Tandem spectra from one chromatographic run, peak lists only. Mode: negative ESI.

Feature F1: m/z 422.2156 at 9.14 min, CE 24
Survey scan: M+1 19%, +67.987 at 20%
58.9840 10
59.0607 10
61.9871 100
69.0767 11
72.0505 9
143.9906 20
255.2343 33
271.2537 14
272.0942 12
288.0792 12
339.2010 18
340.2111 24

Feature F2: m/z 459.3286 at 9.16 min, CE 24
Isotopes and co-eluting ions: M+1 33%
60.0051 29
61.9868 50
92.0738 30
112.1160 29
128.9578 27
389.2670 30
401.1198 31
404.4117 32
459.3247 100

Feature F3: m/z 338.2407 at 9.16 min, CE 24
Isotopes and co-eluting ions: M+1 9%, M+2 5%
59.0124 18
92.0740 8
255.2332 100
256.2367 14
301.6721 5
331.0036 4

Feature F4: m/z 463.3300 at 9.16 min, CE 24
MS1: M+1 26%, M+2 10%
59.0125 100
59.0149 17
59.0189 15
61.9869 49
404.9798 17

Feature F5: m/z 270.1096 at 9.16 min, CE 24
55.9746 11
59.0125 100
78.8809 14
92.0728 23
201.2123 17
262.9848 16

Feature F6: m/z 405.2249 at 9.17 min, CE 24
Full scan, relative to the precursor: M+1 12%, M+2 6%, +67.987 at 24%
59.0122 22
97.8541 19
127.0003 47
201.9736 20
255.2329 43
256.2369 22
323.2217 75
336.8876 20
337.2394 31
403.2640 100

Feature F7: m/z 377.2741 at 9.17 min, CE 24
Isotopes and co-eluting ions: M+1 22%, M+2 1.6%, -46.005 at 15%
81.8766 63
87.9414 60
92.0748 100
158.9745 66
261.7998 63
346.0749 66
373.3562 69

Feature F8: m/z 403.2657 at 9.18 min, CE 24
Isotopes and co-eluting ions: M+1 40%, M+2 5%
61.9869 13
80.8915 8
230.7467 10
269.0345 36
291.0436 10
403.2660 100

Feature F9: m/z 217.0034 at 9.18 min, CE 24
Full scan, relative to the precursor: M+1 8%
59.0124 100
61.9869 44
92.0738 26
116.9272 32
139.0603 15
168.8001 15
170.8854 15
171.8846 91
174.9919 44
215.0081 36
217.0033 61

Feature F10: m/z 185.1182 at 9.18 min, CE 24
55.9597 14
61.9868 23
79.0029 15
100.9325 21
115.9199 55
141.0909 19
141.1272 20
183.0052 24
183.1024 21
183.1396 19
185.1177 100

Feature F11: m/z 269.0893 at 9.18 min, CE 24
59.0124 100
225.2733 17
237.8717 17
267.2343 40

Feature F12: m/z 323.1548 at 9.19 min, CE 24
186.0261 12
191.0567 12
255.2330 100
256.2367 22
314.9166 14
323.1564 39

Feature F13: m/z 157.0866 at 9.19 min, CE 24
57.9742 6
59.0124 6
89.0231 5
98.9379 7
99.9246 3
100.9325 31
113.0960 5
113.9252 26
115.9197 100
116.9274 4
157.0863 14

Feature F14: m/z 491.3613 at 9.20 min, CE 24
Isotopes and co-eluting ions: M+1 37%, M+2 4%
52.0745 74
61.9870 78
100.0185 92
191.1327 92
329.9979 100
367.2139 98

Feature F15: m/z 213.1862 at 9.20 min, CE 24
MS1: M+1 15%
61.9870 19
79.0598 5
168.9889 9
197.9923 11
211.1326 7
213.1856 100

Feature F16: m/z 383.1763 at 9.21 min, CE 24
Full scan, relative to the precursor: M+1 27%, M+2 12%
59.0125 100
61.9624 10
62.0815 9
71.0516 10
86.9243 12
91.0933 12
178.2042 12
297.1516 19
314.9979 13
323.1564 30
325.1891 18

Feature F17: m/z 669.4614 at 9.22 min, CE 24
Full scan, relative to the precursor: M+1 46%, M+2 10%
187.0974 61
329.8452 38
425.2701 34
654.9683 35
669.4601 100

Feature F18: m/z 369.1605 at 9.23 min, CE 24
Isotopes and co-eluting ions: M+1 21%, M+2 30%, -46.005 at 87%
57.6960 82
69.9673 66
71.6679 76
97.5806 71
102.0899 79
110.5206 68
182.1388 100

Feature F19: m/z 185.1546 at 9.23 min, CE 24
61.9871 18
101.0587 10
115.9196 40
116.9276 13
185.1546 100

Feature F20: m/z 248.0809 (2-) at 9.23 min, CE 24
55.8017 18
61.9869 37
64.2134 22
72.5319 19
87.8601 21
92.7402 22
118.5144 20
150.6897 20
180.9863 23
215.8648 22
222.0645 27
223.4378 20
248.0802 100
365.9155 27
389.3539 28
394.2172 25

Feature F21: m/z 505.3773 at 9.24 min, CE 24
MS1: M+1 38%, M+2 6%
59.0125 100
71.9132 7
108.8913 7
190.1712 8
227.2344 9
312.8459 8
445.3523 10

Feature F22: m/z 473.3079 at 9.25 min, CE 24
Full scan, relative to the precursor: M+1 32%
56.8932 14
61.9868 32
76.9333 15
83.8755 15
92.0738 20
96.9915 14
99.9928 17
341.0732 21
364.3937 19
374.6851 19
412.7988 19
473.3088 100

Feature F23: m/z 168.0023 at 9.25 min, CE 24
61.9870 87
68.9947 20
83.0237 100
130.9967 15

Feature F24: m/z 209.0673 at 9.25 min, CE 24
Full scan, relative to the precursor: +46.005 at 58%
60.9421 23
61.9870 67
76.9687 44
92.0758 34
107.9250 31
151.9519 24
207.0111 35
209.0674 100

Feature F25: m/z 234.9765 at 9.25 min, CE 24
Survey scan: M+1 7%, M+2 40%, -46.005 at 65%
59.0125 100
92.0752 4
191.9839 7
207.9519 8
233.1543 7
234.9774 5

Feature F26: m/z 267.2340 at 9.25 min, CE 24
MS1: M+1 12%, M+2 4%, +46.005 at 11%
50.2309 9
61.9871 11
64.2621 10
97.8479 12
98.6192 12
164.2526 13
267.2339 100

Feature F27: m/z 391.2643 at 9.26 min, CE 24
59.0125 100

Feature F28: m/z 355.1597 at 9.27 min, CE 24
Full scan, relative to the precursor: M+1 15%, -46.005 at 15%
56.9047 19
92.0754 29
113.0232 25
116.9276 66
224.1998 22
284.1300 25
355.1595 100

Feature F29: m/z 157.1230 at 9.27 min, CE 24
57.9743 6
59.0124 6
98.9380 5
100.9324 30
113.0959 4
113.9254 21
115.9196 100
157.1228 53

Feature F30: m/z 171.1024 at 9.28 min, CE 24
61.9869 24
76.1017 6
83.0240 9
92.0736 12
99.0806 8
125.8918 12
127.0763 9
127.1117 20
135.8240 8
136.0522 9
168.8362 13
168.9888 14
171.1021 100

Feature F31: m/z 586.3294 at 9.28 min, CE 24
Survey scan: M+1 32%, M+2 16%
61.9871 100
92.0716 17
92.0766 26
179.9660 17
184.9152 14
196.2165 14
255.2339 35
302.2843 15
315.9230 15
316.7444 18
484.5396 16

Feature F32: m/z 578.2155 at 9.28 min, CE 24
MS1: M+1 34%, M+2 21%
61.9870 100
72.0528 16
232.9389 18
341.7980 19

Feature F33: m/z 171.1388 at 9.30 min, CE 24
57.0328 8
59.0127 15
69.9868 8
71.0488 12
82.9793 9
89.0233 13
92.0837 8
110.8755 10
123.8534 10
125.8914 16
127.0757 16
127.1118 29
154.9469 15
168.9895 13
171.1386 100

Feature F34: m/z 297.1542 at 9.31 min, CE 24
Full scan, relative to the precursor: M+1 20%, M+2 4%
61.9868 2
98.9307 2
289.8127 2
295.3194 2
297.1536 100

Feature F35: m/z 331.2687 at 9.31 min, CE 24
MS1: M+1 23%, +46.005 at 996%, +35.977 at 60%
62.2771 15
73.9198 20
86.7829 19
107.9978 21
121.6055 24
216.3499 20
299.4717 19
331.2679 100

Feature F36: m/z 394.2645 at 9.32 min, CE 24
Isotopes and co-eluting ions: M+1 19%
59.0125 100
60.0157 9
61.9871 38
300.2262 6
311.1704 15
325.1838 14
348.8622 7

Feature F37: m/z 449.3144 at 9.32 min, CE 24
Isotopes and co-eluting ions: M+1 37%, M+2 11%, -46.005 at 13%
61.9870 100
69.4985 51
87.3296 55
91.5526 64
123.0909 59
141.6172 72
278.5782 78

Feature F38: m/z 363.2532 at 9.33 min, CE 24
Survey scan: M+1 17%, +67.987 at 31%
59.0124 16
92.0732 13
96.0179 5
138.1657 6
154.9100 5
180.1251 6
267.0401 6
281.2494 100
282.2518 29
348.0096 7
363.2525 13

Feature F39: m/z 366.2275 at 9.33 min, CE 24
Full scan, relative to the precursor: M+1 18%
61.9870 100
92.0754 5
198.8028 5
263.1422 5
265.8346 5
281.2491 8
282.2533 11
362.9916 6

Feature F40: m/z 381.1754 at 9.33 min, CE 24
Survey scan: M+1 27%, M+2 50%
61.9868 13
99.9247 12
115.9193 11
116.9274 41
119.9458 10
281.2484 16
297.1530 11
381.1747 100

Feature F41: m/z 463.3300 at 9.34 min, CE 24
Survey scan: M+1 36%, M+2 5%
52.9944 9
59.0125 100
61.9871 73
92.0746 28
328.3602 12
398.8021 11
399.2762 10
457.8088 10

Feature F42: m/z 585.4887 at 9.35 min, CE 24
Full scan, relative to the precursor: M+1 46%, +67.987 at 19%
61.9870 78
92.0755 22
117.1165 11
146.8812 10
281.2493 100
282.2536 18
585.4876 32

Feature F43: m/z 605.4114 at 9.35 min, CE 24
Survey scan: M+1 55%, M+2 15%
53.9980 7
61.9868 12
89.0230 9
131.9354 9
148.1727 9
152.1903 9
162.0944 11
257.8123 11
281.2497 100
282.2539 14
419.1480 11
475.0340 11

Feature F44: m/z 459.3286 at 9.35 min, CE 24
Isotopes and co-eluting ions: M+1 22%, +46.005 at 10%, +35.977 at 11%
61.9869 28
92.0756 23
121.1086 21
183.0477 18
281.2489 32
411.6569 17
459.3296 100

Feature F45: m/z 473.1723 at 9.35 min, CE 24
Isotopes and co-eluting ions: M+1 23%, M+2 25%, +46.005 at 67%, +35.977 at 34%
61.9870 100
92.0740 38
100.9055 22
160.1982 22
341.0736 80

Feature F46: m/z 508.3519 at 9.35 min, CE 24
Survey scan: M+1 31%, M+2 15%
59.0125 38
61.9870 100
130.1508 17
140.9182 16
477.1553 20

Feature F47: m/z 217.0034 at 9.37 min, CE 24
59.0124 99
61.9869 55
116.9278 14
165.1393 18
170.8875 24
171.8852 100
174.9921 34
215.0100 53
215.0511 19
217.0038 36

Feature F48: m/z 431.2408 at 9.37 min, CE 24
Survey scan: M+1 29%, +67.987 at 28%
92.0754 61
99.9459 26
127.0005 42
171.1284 27
210.1378 26
257.7712 29
281.2495 100
349.2369 36
381.8372 25
418.0674 27

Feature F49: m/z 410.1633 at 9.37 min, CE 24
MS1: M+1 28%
61.9870 24
184.1136 19
325.1844 100
326.1900 21

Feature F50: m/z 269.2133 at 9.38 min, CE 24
56.9918 10
59.0125 97
109.1506 13
237.8714 13
252.2205 14
267.2336 23
269.2136 100

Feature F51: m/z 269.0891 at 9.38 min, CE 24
59.0126 100
70.9108 15
136.0568 16
237.8712 20
267.2341 44

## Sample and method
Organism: Homo sapiens
Mass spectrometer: Thermo Q Exactive Orbitrap
Strain: THP1
Material: cultured cells
Genotype: IFITM3 overexpression
Sample: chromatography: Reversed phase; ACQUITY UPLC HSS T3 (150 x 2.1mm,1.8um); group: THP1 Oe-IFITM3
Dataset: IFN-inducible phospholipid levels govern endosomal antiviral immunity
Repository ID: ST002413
